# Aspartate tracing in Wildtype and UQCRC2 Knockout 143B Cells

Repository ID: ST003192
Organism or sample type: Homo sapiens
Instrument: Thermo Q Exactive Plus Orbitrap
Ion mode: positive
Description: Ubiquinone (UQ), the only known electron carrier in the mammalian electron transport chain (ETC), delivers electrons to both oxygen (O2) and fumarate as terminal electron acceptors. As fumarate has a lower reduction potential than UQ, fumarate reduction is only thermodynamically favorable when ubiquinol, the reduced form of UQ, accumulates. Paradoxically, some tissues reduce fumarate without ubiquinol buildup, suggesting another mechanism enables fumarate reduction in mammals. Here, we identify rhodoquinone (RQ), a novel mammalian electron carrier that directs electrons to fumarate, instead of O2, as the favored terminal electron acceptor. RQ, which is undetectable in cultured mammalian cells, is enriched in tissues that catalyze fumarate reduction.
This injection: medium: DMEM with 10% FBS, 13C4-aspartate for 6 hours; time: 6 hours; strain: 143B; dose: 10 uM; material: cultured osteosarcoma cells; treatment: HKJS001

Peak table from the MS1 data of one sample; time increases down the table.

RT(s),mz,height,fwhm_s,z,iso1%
245,117.091,2.8e4,15,-,-
245,262.180,2.5e4,13,-,-
246,193.095,4.4e4,88,-,-
246,144.927,3.8e4,45,-,-
246,364.226,3.7e4,15,-,-
246,210.196,3.2e4,9,-,-
246,201.123,2.7e4,16,-,-
246,237.184,2.6e4,10,-,-
248,197.128,3.6e4,22,-,-
248,127.073,3.1e4,32,-,-
249,173.156,3.6e4,16,-,-
249,125.038,3.3e4,39,-,-
249,214.253,3.2e4,16,-,-
249,848.513,2.9e4,10,-,-
249,612.181,2.9e4,10,-,-
249,164.067,2.8e4,12,-,-
251,74.099,5.2e4,23,-,-
251,244.098,4.4e4,10,-,-
251,152.100,4.1e4,32,-,-
251,251.185,3.8e4,55,-,-
251,521.326,3.0e4,7,-,-
252,304.299,3.3e4,23,-,-
254,327.201,4.7e4,49,-,-
254,476.306,3.7e4,32,-,-
254,135.117,3.7e4,36,-,-
255,335.105,1.1e5,35,-,-
255,400.243,7.1e4,217,-,-
255,112.051,4.8e4,22,-,-
255,384.221,3.9e4,29,-,-
255,99.092,3.4e4,26,-,-
255,93.070,3.2e4,19,-,-
257,287.080,4.6e4,44,-,-
257,185.128,3.6e4,10,-,-
257,176.093,3.3e4,31,-,-
257,285.180,3.1e4,9,-,-
257,746.604,2.9e4,12,-,-
258,213.138,1.8e5,9,-,-
258,105.954,5.5e4,51,-,-
258,758.220,5.4e4,221,-,-
258,684.201,5.3e4,143,-,-
